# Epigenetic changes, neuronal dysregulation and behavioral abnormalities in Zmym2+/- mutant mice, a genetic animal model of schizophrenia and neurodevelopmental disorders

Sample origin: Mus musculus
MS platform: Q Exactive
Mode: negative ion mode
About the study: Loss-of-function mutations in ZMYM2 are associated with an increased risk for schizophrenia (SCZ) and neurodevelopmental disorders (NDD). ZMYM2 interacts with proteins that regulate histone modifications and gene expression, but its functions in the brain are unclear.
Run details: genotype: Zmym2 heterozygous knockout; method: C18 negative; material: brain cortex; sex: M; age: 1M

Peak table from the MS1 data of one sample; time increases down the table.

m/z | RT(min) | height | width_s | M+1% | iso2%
255.822 | 1.06 | 4.5e5 | 5 | - | -
257.819 | 1.06 | 4.7e5 | 5 | - | -
119.947 | 1.07 | 4.0e5 | 7 | - | -
164.927 | 1.09 | 3.6e5 | 10 | - | -
604.069 | 1.10 | 6.4e5 | 10 | - | -
588.074 | 1.11 | 4.7e5 | 11 | - | -
140.986 | 1.12 | 6.8e5 | 2 | - | -
181.947 | 1.14 | 2.8e5 | 11 | - | -
357.089 | 1.15 | 2.6e6 | 6 | 12 | 1
628.055 | 1.15 | 9.2e5 | 10 | 21 | 6
302.533 | 1.15 | 7.4e5 | 9 | 6 | -
164.957 | 1.15 | 4.8e5 | 17 | - | -
140.986 | 1.16 | 7.3e5 | 2 | - | -
608.078 | 1.17 | 4.6e5 | 11 | 15 | 12
535.036 | 1.17 | 3.1e5 | 10 | 18 | -
587.029 | 1.18 | 3.2e5 | 12 | 19 | -
368.999 | 1.19 | 3.7e5 | 17 | 9 | -
181.050 | 1.20 | 1.1e6 | 5 | 9 | -
123.045 | 1.21 | 4.1e5 | 5 | - | -
238.891 | 1.22 | 3.5e5 | 47 | - | -
360.970 | 1.22 | 5.4e5 | 22 | - | -
140.986 | 1.23 | 6.8e5 | 5 | - | -
88.988 | 1.28 | 8.7e5 | 3 | - | -
140.986 | 1.29 | 7.4e5 | 3 | - | -
146.962 | 1.29 | 3.1e5 | 15 | 13 | -
784.149 | 1.29 | 4.4e5 | 12 | 35 | -
162.893 | 1.30 | 3.1e5 | 356 | - | -
103.920 | 1.31 | 5.3e5 | 16 | - | -
117.056 | 1.32 | 4.5e5 | 1 | - | -
103.920 | 1.33 | 4.9e5 | 2 | - | -
140.986 | 1.34 | 6.7e5 | 3 | - | -
117.056 | 1.35 | 8.4e5 | 4 | - | -
78.959 | 1.37 | 2.2e6 | 7 | - | -
140.986 | 1.40 | 6.2e5 | 1 | - | -
98.956 | 1.42 | 6.9e5 | 17 | - | -
163.986 | 1.42 | 1.1e6 | 6 | 12 | -
140.986 | 1.42 | 7.4e5 | 3 | - | -
98.956 | 1.44 | 6.9e5 | 1 | - | -
455.097 | 1.45 | 3.2e5 | 6 | 20 | -
140.986 | 1.47 | 7.4e5 | 3 | - | -
98.956 | 1.47 | 7.3e5 | 1 | - | -
87.925 | 1.47 | 5.9e5 | 28 | - | -
103.920 | 1.48 | 5.6e5 | 9 | - | -
160.040 | 1.48 | 5.5e5 | 5 | - | -
78.959 | 1.49 | 1.6e6 | 5 | - | -
98.956 | 1.49 | 7.4e5 | 1 | - | -
140.986 | 1.53 | 7.1e5 | 4 | - | -
88.988 | 1.56 | 7.8e5 | 4 | - | -
98.956 | 1.57 | 8.4e5 | 6 | - | -
122.976 | 1.60 | 7.0e5 | 9 | - | -
87.925 | 1.62 | 6.0e5 | 5 | - | -
98.956 | 1.64 | 8.7e5 | 5 | - | -
140.986 | 1.64 | 7.0e5 | 5 | - | -
87.925 | 1.64 | 6.2e5 | 7 | - | -
129.976 | 1.64 | 3.9e5 | 40 | - | -
78.959 | 1.64 | 1.3e6 | 5 | - | -
103.920 | 1.65 | 6.6e5 | 13 | - | -
140.986 | 1.67 | 6.8e5 | 3 | - | -
122.976 | 1.67 | 6.6e5 | 3 | - | -
88.988 | 1.67 | 9.0e5 | 12 | - | -
146.962 | 1.67 | 3.8e5 | 20 | - | -
146.962 | 1.69 | 3.1e5 | 2 | - | -
78.959 | 1.72 | 1.2e6 | 12 | - | -
122.976 | 1.72 | 5.9e5 | 2 | - | -
98.956 | 1.72 | 8.4e5 | 5 | - | -
146.962 | 1.76 | 3.2e5 | 3 | - | -
140.986 | 1.78 | 7.5e5 | 5 | - | -
146.962 | 1.78 | 3.2e5 | 2 | - | -
87.925 | 1.82 | 6.3e5 | 6 | - | -
140.986 | 1.83 | 7.7e5 | 3 | - | -
103.920 | 1.83 | 6.5e5 | 3 | - | -
122.976 | 1.83 | 6.5e5 | 2 | - | -
146.962 | 1.83 | 3.5e5 | 2 | - | -
103.920 | 1.85 | 6.1e5 | 2 | - | -
103.920 | 1.87 | 5.9e5 | 2 | - | -
146.962 | 1.88 | 3.3e5 | 3 | - | -
96.967 | 1.88 | 6.0e5 | 6 | - | -
122.976 | 1.89 | 6.1e5 | 4 | - | -
103.920 | 1.90 | 6.8e5 | 7 | - | -
146.962 | 1.92 | 3.0e5 | 2 | - | -
112.986 | 1.94 | 1.0e6 | 121 | - | -
98.956 | 1.94 | 9.5e5 | 5 | - | -
88.988 | 1.94 | 9.1e5 | 9 | - | -
129.976 | 1.94 | 4.1e5 | 13 | - | -
146.962 | 1.94 | 3.6e5 | 3 | - | -
109.004 | 1.94 | 2.6e5 | 62 | - | -
78.959 | 1.98 | 8.0e5 | 1 | - | -
98.956 | 2.00 | 8.6e5 | 1 | - | -
146.962 | 2.00 | 3.2e5 | 1 | - | -
78.959 | 2.00 | 8.8e5 | 1 | - | -
98.956 | 2.02 | 8.4e5 | 2 | - | -
103.920 | 2.02 | 6.6e5 | 14 | - | -
78.959 | 2.04 | 9.0e5 | 7 | - | -
88.988 | 2.04 | 8.9e5 | 15 | - | -
140.986 | 2.04 | 8.1e5 | 17 | 3 | -
122.976 | 2.04 | 6.9e5 | 4 | - | -
181.937 | 2.04 | 3.6e5 | 195 | - | -
146.962 | 2.04 | 3.5e5 | 5 | - | -
98.956 | 2.04 | 9.2e5 | 14 | - | -
87.925 | 2.04 | 6.4e5 | 23 | - | -
122.976 | 2.05 | 6.5e5 | 2 | - | -
129.976 | 2.05 | 4.3e5 | 31 | - | -
96.967 | 2.08 | 3.8e5 | 4 | - | -
122.976 | 2.16 | 6.2e5 | 5 | - | -
146.962 | 2.18 | 3.3e5 | 6 | - | -
89.024 | 2.21 | 1.4e6 | 13 | - | -
122.976 | 2.21 | 6.6e5 | 4 | - | -
146.962 | 2.22 | 3.4e5 | 1 | - | -
88.988 | 2.24 | 7.9e5 | 1 | - | -
88.988 | 2.27 | 8.4e5 | 2 | - | -
78.959 | 2.28 | 7.6e5 | 6 | - | -
122.976 | 2.28 | 6.5e5 | 6 | - | -
103.920 | 2.28 | 6.3e5 | 6 | - | -
146.962 | 2.30 | 3.4e5 | 3 | - | -
96.967 | 2.32 | 3.5e5 | 3 | - | -
98.956 | 2.35 | 9.1e5 | 8 | - | -
146.962 | 2.35 | 3.4e5 | 4 | - | -
89.024 | 2.35 | 1.4e6 | 7 | - | -
88.988 | 2.35 | 7.8e5 | 3 | - | -
78.959 | 2.35 | 6.8e5 | 2 | - | -
122.976 | 2.38 | 6.5e5 | 6 | - | -
88.988 | 2.39 | 7.0e5 | 1 | - | -
88.988 | 2.40 | 7.4e5 | 3 | - | -
103.920 | 2.41 | 6.3e5 | 1 | - | -
98.956 | 2.43 | 8.3e5 | 3 | - | -
146.962 | 2.43 | 3.5e5 | 9 | - | -
122.976 | 2.46 | 6.2e5 | 2 | - | -
103.920 | 2.46 | 6.2e5 | 4 | - | -
87.925 | 2.46 | 6.1e5 | 14 | - | -
98.956 | 2.46 | 8.1e5 | 2 | - | -
89.024 | 2.47 | 1.3e6 | 9 | - | -
87.925 | 2.50 | 6.4e5 | 4 | - | -
98.956 | 2.52 | 8.7e5 | 5 | - | -
88.988 | 2.52 | 7.7e5 | 8 | - | -
140.986 | 2.52 | 7.0e5 | 10 | - | -
103.920 | 2.52 | 6.5e5 | 2 | - | -
103.920 | 2.55 | 6.4e5 | 2 | - | -
146.962 | 2.55 | 3.2e5 | 1 | - | -
87.925 | 2.56 | 5.9e5 | 4 | - | -
78.959 | 2.57 | 5.9e5 | 2 | - | -
129.976 | 2.57 | 3.7e5 | 4 | - | -
140.986 | 2.59 | 6.7e5 | 2 | - | -
78.959 | 2.60 | 5.7e5 | 2 | - | -
129.976 | 2.60 | 3.6e5 | 1 | - | -
88.988 | 2.61 | 7.6e5 | 3 | - | -
122.976 | 2.63 | 6.6e5 | 8 | - | -
140.986 | 2.63 | 7.1e5 | 2 | - | -
103.920 | 2.63 | 6.6e5 | 7 | - | -
78.959 | 2.63 | 5.9e5 | 5 | - | -
146.962 | 2.68 | 3.6e5 | 2 | - | -
98.956 | 2.73 | 8.8e5 | 6 | - | -
87.925 | 2.73 | 6.2e5 | 21 | - | -
129.976 | 2.73 | 4.2e5 | 18 | - | -
140.986 | 2.74 | 7.4e5 | 8 | - | -
146.962 | 2.74 | 3.6e5 | 4 | - | -
122.976 | 2.75 | 6.5e5 | 6 | - | -
98.956 | 2.77 | 9.2e5 | 5 | - | -
103.920 | 2.77 | 7.3e5 | 5 | - | -
146.962 | 2.77 | 3.7e5 | 2 | - | -
122.976 | 2.78 | 6.3e5 | 3 | - | -
78.959 | 2.78 | 5.5e5 | 13 | - | -
103.920 | 2.80 | 7.0e5 | 5 | - | -
146.962 | 2.84 | 3.3e5 | 4 | - | -
98.956 | 2.84 | 8.8e5 | 2 | - | -
122.976 | 2.84 | 6.4e5 | 2 | - | -
98.956 | 2.87 | 8.8e5 | 3 | - | -
103.920 | 2.88 | 6.4e5 | 1 | - | -
122.976 | 2.89 | 6.4e5 | 3 | - | -
146.962 | 2.89 | 3.4e5 | 3 | - | -
103.920 | 2.90 | 5.8e5 | 2 | - | -
122.976 | 2.93 | 6.8e5 | 4 | - | -
103.920 | 2.93 | 6.4e5 | 2 | - | -
146.962 | 2.93 | 3.8e5 | 5 | - | -
98.956 | 2.93 | 8.4e5 | 3 | - | -
129.976 | 2.93 | 4.0e5 | 3 | - | -
98.956 | 2.97 | 8.2e5 | 2 | - | -
122.976 | 2.98 | 6.3e5 | 2 | 4 | -
87.925 | 2.98 | 6.2e5 | 5 | - | -
98.956 | 2.99 | 8.9e5 | 2 | - | -
122.976 | 3.00 | 5.6e5 | 1 | - | -
122.976 | 3.02 | 6.0e5 | 2 | - | -
146.962 | 3.02 | 3.4e5 | 3 | - | -
98.956 | 3.03 | 8.0e5 | 2 | - | -
87.925 | 3.03 | 5.8e5 | 3 | - | -
78.959 | 3.03 | 4.9e5 | 4 | - | -
98.956 | 3.09 | 9.1e5 | 3 | - | -
140.986 | 3.09 | 7.2e5 | 15 | - | -
103.920 | 3.09 | 6.9e5 | 11 | - | -
78.959 | 3.09 | 5.9e5 | 8 | - | -
146.962 | 3.11 | 3.6e5 | 5 | - | -
98.956 | 3.14 | 9.4e5 | 3 | - | -
146.962 | 3.14 | 3.7e5 | 8 | - | -
112.986 | 3.14 | 9.9e5 | 13 | - | -
103.920 | 3.14 | 7.0e5 | 18 | - | -
122.976 | 3.14 | 6.5e5 | 7 | - | -
98.956 | 3.16 | 8.8e5 | 4 | - | -
140.986 | 3.16 | 7.7e5 | 9 | - | -
122.976 | 3.20 | 6.2e5 | 3 | - | -
78.959 | 3.20 | 5.1e5 | 4 | - | -
122.976 | 3.23 | 6.7e5 | 7 | - | -
